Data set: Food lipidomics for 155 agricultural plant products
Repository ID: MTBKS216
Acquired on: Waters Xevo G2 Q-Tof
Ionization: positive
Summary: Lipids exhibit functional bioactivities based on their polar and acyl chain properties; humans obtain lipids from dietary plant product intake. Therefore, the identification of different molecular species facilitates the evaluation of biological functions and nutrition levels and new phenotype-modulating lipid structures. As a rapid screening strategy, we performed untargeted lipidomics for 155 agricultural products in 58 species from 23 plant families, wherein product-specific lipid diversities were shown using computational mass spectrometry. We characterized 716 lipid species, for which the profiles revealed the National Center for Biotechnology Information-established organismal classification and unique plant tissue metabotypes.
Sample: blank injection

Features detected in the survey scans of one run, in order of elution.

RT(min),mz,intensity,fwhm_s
10.65,129.102,2.9e2,2
10.66,690.505,2.0e2,4
10.66,158.155,1.4e2,5
10.66,199.177,2.9e2,3
10.66,188.206,2.4e2,2
10.66,427.365,2.0e2,2
10.67,171.153,4.1e2,2
10.68,171.143,3.8e2,1
10.68,279.159,4.0e2,3
10.69,167.037,3.6e2,1
10.69,207.161,2.6e2,3
10.69,157.086,1.5e2,2
10.69,165.140,1.5e2,2
10.69,413.263,1.4e2,1
10.69,279.102,1.8e2,3
10.70,171.147,5.5e2,5
10.71,243.018,1.5e2,2
10.71,449.333,1.4e2,2
10.72,393.302,1.3e2,2
10.72,129.105,3.2e2,2
10.72,153.127,1.5e2,4
10.73,171.151,4.4e2,5
10.73,207.155,2.5e2,3
10.73,427.367,2.4e2,2
10.73,198.158,2.4e2,4
10.73,342.259,1.7e2,3
10.73,195.127,1.3e2,2
10.73,139.048,1.2e2,2
10.74,171.141,2.9e2,3
10.75,338.344,3.5e2,3
10.75,169.133,2.6e2,2
10.75,239.167,3.7e2,1
10.76,241.200,5.3e2,3
10.76,170.087,3.7e2,2
10.76,183.148,2.0e2,2
10.76,139.124,2.0e2,4
10.76,267.147,1.4e2,2
10.77,688.491,2.0e2,2
10.77,131.112,1.2e2,2
10.77,251.127,1.8e2,1
10.77,690.510,1.6e2,3
10.78,167.038,4.3e2,2
10.78,279.151,3.7e2,2
10.78,427.381,2.1e2,2
10.78,413.270,1.9e2,3
10.78,230.252,1.7e2,2
10.78,169.137,1.3e2,3
10.79,215.025,1.8e2,3
10.80,241.211,3.7e2,3
10.80,338.350,3.2e2,2
10.80,129.105,2.9e2,1
10.80,131.032,1.4e2,4
10.81,130.049,1.4e2,2
10.81,150.026,1.3e2,2
10.81,962.897,2.4e2,2
10.81,198.155,1.9e2,1
10.81,342.261,1.7e2,2
10.81,255.231,1.4e2,2
10.81,187.132,3.6e2,1
10.81,207.153,2.2e2,3
10.82,241.706,4.4e2,2
10.82,129.101,3.8e2,5
10.82,171.137,1.7e2,3
10.82,111.092,2.5e2,1
10.82,338.335,1.7e2,2
10.82,393.297,1.2e2,2
10.83,191.068,2.5e2,2
10.83,241.213,3.8e2,1
10.84,199.169,3.0e2,6
10.84,950.914,2.7e2,2
10.84,207.164,2.4e2,3
10.85,171.131,2.2e2,3
10.85,230.251,1.9e2,1
10.85,195.126,1.4e2,2
10.86,183.152,1.4e2,2
10.86,171.150,3.9e2,1
10.86,251.193,1.8e2,2
10.86,155.114,1.5e2,2
10.87,690.505,2.7e2,2
10.87,427.381,1.9e2,4
10.87,207.157,2.9e2,2
10.87,371.314,1.6e2,3
10.88,139.126,3.0e2,3
10.88,413.270,2.6e2,3
10.88,228.199,2.0e2,2
10.88,251.127,1.5e2,2
10.89,199.168,2.8e2,6
10.89,142.935,2.2e2,2
10.90,419.319,2.4e2,2
10.91,207.160,4.2e2,3
10.92,139.045,1.5e2,2
10.92,338.345,3.8e2,1
10.93,449.344,5.3e2,2
10.93,129.100,3.9e2,2
10.93,130.052,1.6e2,2
10.93,156.111,2.6e2,2
10.94,690.499,2.9e2,3
10.94,251.126,1.5e2,3
10.94,150.026,2.4e2,2
10.95,283.180,2.0e2,3
10.95,171.125,1.5e2,2
10.95,688.483,2.8e2,2
10.95,171.103,2.7e2,1
10.96,129.103,3.0e2,3
10.96,219.178,1.8e2,2
10.96,203.107,1.9e2,2
10.96,207.164,1.9e2,2
10.96,393.286,1.8e2,2
10.96,156.108,1.4e2,2
10.97,199.165,3.8e2,1
10.97,139.120,1.8e2,6
10.97,339.348,1.7e2,2
10.99,157.132,1.6e2,1
10.99,170.124,4.5e2,2
11.00,223.065,1.7e2,2
11.00,171.143,3.4e2,3
11.00,157.105,3.2e2,2
11.00,139.124,2.7e2,4
11.00,191.074,2.1e2,2
11.00,139.044,1.2e2,3
11.01,279.157,5.6e2,6
11.01,209.082,5.1e2,1
11.01,183.145,2.6e2,4
11.01,413.262,2.4e2,2
11.01,279.088,1.5e2,3
11.01,690.505,3.5e2,1
11.01,199.176,2.3e2,2
11.02,241.210,2.5e2,2
11.02,156.139,1.5e2,2
11.03,714.507,2.3e2,2
11.03,251.124,1.9e2,2
11.03,130.047,1.9e2,2
11.03,195.126,1.7e2,2
11.03,226.190,1.3e2,4
11.03,207.159,2.7e2,3
11.03,427.377,2.6e2,2
11.03,371.319,1.7e2,1
11.04,199.170,2.1e2,1
11.04,171.135,2.9e2,2
11.04,169.083,2.7e2,1
11.04,392.285,3.8e2,3
11.04,450.359,1.9e2,2
11.04,230.249,1.2e2,2
11.05,191.073,1.3e2,3
11.05,198.159,1.8e2,2
11.06,205.082,2.1e2,3
11.06,155.076,1.4e2,2
11.06,130.051,2.3e2,5
11.06,184.144,1.2e2,2
11.07,207.162,2.9e2,4
11.07,131.033,2.0e2,2
11.07,151.122,1.4e2,2
11.07,169.093,1.3e2,4
11.07,251.128,2.8e2,3
11.07,199.172,2.7e2,2
11.07,183.148,1.9e2,2
11.09,413.261,1.7e2,2
11.09,279.086,1.7e2,3
11.09,427.378,2.8e2,3
11.10,167.032,4.9e2,4
11.10,338.337,2.8e2,3
11.10,265.138,2.0e2,1
11.10,279.100,1.3e2,2
11.10,155.119,1.4e2,5
11.10,195.125,3.0e2,2
11.10,156.112,2.4e2,2
11.12,209.084,2.1e2,3
11.12,449.343,1.5e2,3
11.12,153.140,1.2e2,3
11.12,129.103,2.8e2,6
11.12,279.090,1.4e2,1
11.13,392.298,3.2e2,2
11.13,209.075,2.0e2,2
11.13,150.024,1.5e2,3
11.13,169.139,2.8e2,2
11.14,342.255,2.6e2,2
11.14,188.201,1.5e2,3
11.14,234.056,1.9e2,1
11.15,199.168,2.7e2,2
11.15,198.157,2.6e2,3
11.15,158.153,2.3e2,4
11.15,271.278,1.5e2,3
11.15,714.502,3.2e2,2
11.15,213.180,1.8e2,2
11.15,199.144,1.4e2,3
11.16,688.479,1.2e2,3
11.16,691.503,2.1e2,3
11.16,427.391,1.2e2,2
11.17,167.036,4.0e2,6
11.17,130.049,1.8e2,3
11.18,413.256,4.5e2,2
11.18,183.100,2.0e2,2
11.19,504.315,4.7e2,1
11.19,198.163,1.4e2,1
11.19,139.125,3.3e2,3
11.19,241.205,2.2e2,2
11.19,199.175,3.0e2,2
11.19,130.052,2.2e2,2
11.19,690.511,1.4e2,2
11.20,338.342,3.8e2,5
11.20,149.924,4.3e2,3
11.20,167.031,3.0e2,2
11.21,131.034,2.2e2,3
11.21,111.094,1.2e2,3
11.21,191.072,1.5e2,5
11.22,223.059,1.4e2,3
11.22,139.123,3.4e2,5
11.22,327.082,2.5e2,1
11.23,279.154,4.4e2,2
11.23,427.383,2.0e2,2
11.24,199.159,2.8e2,2
11.24,183.101,1.7e2,1
11.24,139.049,1.6e2,3
11.24,427.377,1.6e2,5
11.24,279.099,1.2e2,1
11.26,153.126,1.5e2,2
11.27,234.054,2.9e2,2
11.27,301.220,1.5e2,4
11.28,209.083,3.5e2,6
11.28,215.134,1.7e2,3
11.28,183.106,1.2e2,2
11.28,169.083,2.2e2,2
11.28,207.150,2.1e2,3
11.29,219.185,4.1e2,2
11.30,157.090,2.0e2,2
11.30,129.064,1.7e2,2
11.30,131.035,1.5e2,2
11.30,207.160,2.6e2,3
11.30,237.113,1.6e2,2
11.30,158.153,1.3e2,2
11.30,413.271,3.4e2,2
11.31,169.134,3.0e2,4
11.31,171.140,2.9e2,2
11.31,691.499,2.2e2,2
11.31,279.155,2.9e2,3
11.31,427.387,1.5e2,2
11.32,217.108,2.1e2,1
11.32,130.053,1.7e2,4
11.32,111.093,1.4e2,1
11.32,428.377,1.4e2,3
11.32,239.154,1.8e2,2
11.33,171.130,1.5e2,3
11.33,139.048,2.9e2,2
11.33,199.167,2.4e2,3
11.33,156.115,2.2e2,4
11.33,226.183,1.2e2,3
11.34,198.158,4.5e2,1
11.34,156.109,1.5e2,3
11.35,171.151,2.9e2,2
11.35,125.107,2.1e2,2
11.36,139.118,2.9e2,1
11.36,191.070,1.9e2,2
11.36,156.118,2.1e2,2
11.36,279.098,2.0e2,4
11.37,149.026,5.6e2,4
11.37,129.103,4.4e2,3
11.37,169.130,3.4e2,2
11.37,207.156,2.1e2,3
11.37,1478.424,2.3e2,1
11.37,131.035,2.1e2,2
11.37,327.074,1.3e2,4
11.38,251.127,2.7e2,1
11.38,427.378,2.6e2,2
11.38,156.114,2.0e2,2
11.39,183.150,1.7e2,3
11.40,158.152,3.3e2,2
11.40,413.271,2.7e2,3
11.40,171.152,4.0e2,2
11.40,151.123,2.3e2,3
11.41,223.063,2.4e2,2
11.41,188.202,1.7e2,1
11.41,219.174,1.2e2,2
11.42,169.137,2.2e2,3
11.42,125.106,2.0e2,2
11.42,339.342,1.6e2,3
11.43,338.327,4.3e2,1
11.43,241.206,3.0e2,2
11.43,171.134,1.7e2,2
11.43,177.055,1.6e2,2
11.44,392.280,4.0e2,3
11.44,199.175,2.8e2,1
11.45,338.345,2.8e2,3
11.45,251.126,1.8e2,3
11.46,261.153,3.7e2,1
11.46,125.109,1.8e2,1
11.46,219.179,1.7e2,3
11.46,234.055,2.2e2,3
11.46,450.360,2.2e2,2
11.47,199.169,3.7e2,3
11.47,207.161,3.0e2,2
11.47,195.121,1.6e2,2
11.47,183.100,1.4e2,5
11.48,139.123,2.7e2,2
11.48,198.161,2.5e2,1
11.48,450.343,1.5e2,2
11.49,279.167,3.4e2,3
11.49,171.104,1.2e2,2
11.49,156.117,3.5e2,2
11.49,338.342,3.0e2,3
11.50,392.290,4.1e2,2
11.50,207.156,2.9e2,3
11.51,171.152,4.6e2,3
11.51,199.007,2.1e2,1
11.51,413.258,1.3e2,1
11.51,171.146,4.8e2,2
11.51,139.121,3.8e2,2
11.52,279.158,3.9e2,4
11.52,169.135,1.8e2,2
11.52,191.078,1.6e2,3
11.52,342.265,1.5e2,3
11.52,158.159,1.3e2,2
11.52,209.086,3.3e2,2
11.52,111.092,1.5e2,2
11.53,338.346,2.7e2,2
11.53,198.155,2.4e2,2
11.53,690.498,1.9e2,3
11.53,280.163,1.6e2,2
11.54,151.094,1.2e2,2
11.54,413.268,4.2e2,2
11.54,185.118,4.0e2,1
11.54,188.203,2.2e2,3
11.54,251.127,2.0e2,4
11.54,191.073,1.7e2,4
11.55,371.100,1.5e2,2
11.55,171.128,3.2e2,1
11.55,338.333,2.8e2,3
11.55,169.127,1.7e2,3
11.56,169.135,5.0e2,2
11.56,183.146,4.6e2,2
11.56,171.149,3.0e2,2
11.56,371.319,1.4e2,2
11.57,156.116,1.8e2,2
11.57,155.112,1.2e2,3
11.58,252.191,2.6e2,2
11.58,419.310,1.4e2,2
11.58,167.036,5.0e2,2
11.59,226.184,1.6e2,2
11.60,241.201,4.6e2,3
11.60,191.066,1.7e2,2
11.60,392.300,2.5e2,2
11.61,690.511,2.4e2,3
11.61,279.166,4.4e2,7
11.61,118.086,2.1e2,2
11.61,251.123,1.9e2,3
11.61,139.124,1.7e2,4
11.61,276.063,1.4e2,2
11.61,129.100,4.8e2,2
11.61,183.106,1.6e2,2
11.63,234.052,4.1e2,3
11.63,234.061,1.8e2,2
11.63,427.377,5.4e2,2
11.63,198.160,1.9e2,3
11.63,111.091,1.6e2,2
11.63,228.200,1.4e2,3
11.64,169.138,1.5e2,2
11.64,142.940,1.3e2,4
11.64,209.081,2.2e2,4
11.64,157.100,1.4e2,3
11.65,167.035,4.5e2,2
11.65,129.104,3.0e2,2
11.66,183.150,1.4e2,3
11.66,111.093,4.2e2,1
11.66,249.207,1.8e2,3
11.66,449.330,1.7e2,2
11.67,188.200,2.0e2,2
11.67,338.344,3.3e2,5
11.67,195.123,1.5e2,2
11.67,199.002,1.2e2,2
11.68,297.088,1.4e2,3
11.68,392.281,4.0e2,5
11.69,219.175,2.4e2,2
11.69,130.048,1.7e2,3
11.69,194.117,1.6e2,2
11.69,129.105,4.5e2,1
11.69,157.090,2.9e2,2
11.70,371.104,2.2e2,2
11.70,158.153,2.0e2,2
11.70,169.141,1.7e2,3
11.70,153.129,1.6e2,2
11.70,156.141,1.5e2,2
11.71,198.161,2.0e2,2
11.71,688.483,1.5e2,2
11.71,167.039,4.6e2,3
11.71,183.156,1.4e2,2
11.72,167.035,4.4e2,2
11.72,111.092,1.7e2,2
11.72,427.377,3.3e2,3
11.72,235.171,1.5e2,2
11.72,211.100,3.9e2,2
11.73,171.136,2.8e2,1
11.73,504.330,1.6e2,3
11.73,171.152,5.3e2,2
11.73,413.276,1.9e2,1
11.74,169.129,4.8e2,2
11.75,171.156,2.1e2,3
11.75,199.168,2.9e2,6
11.75,251.132,2.2e2,3
11.75,714.493,1.3e2,2
11.76,153.124,2.1e2,3
11.76,130.048,2.6e2,1
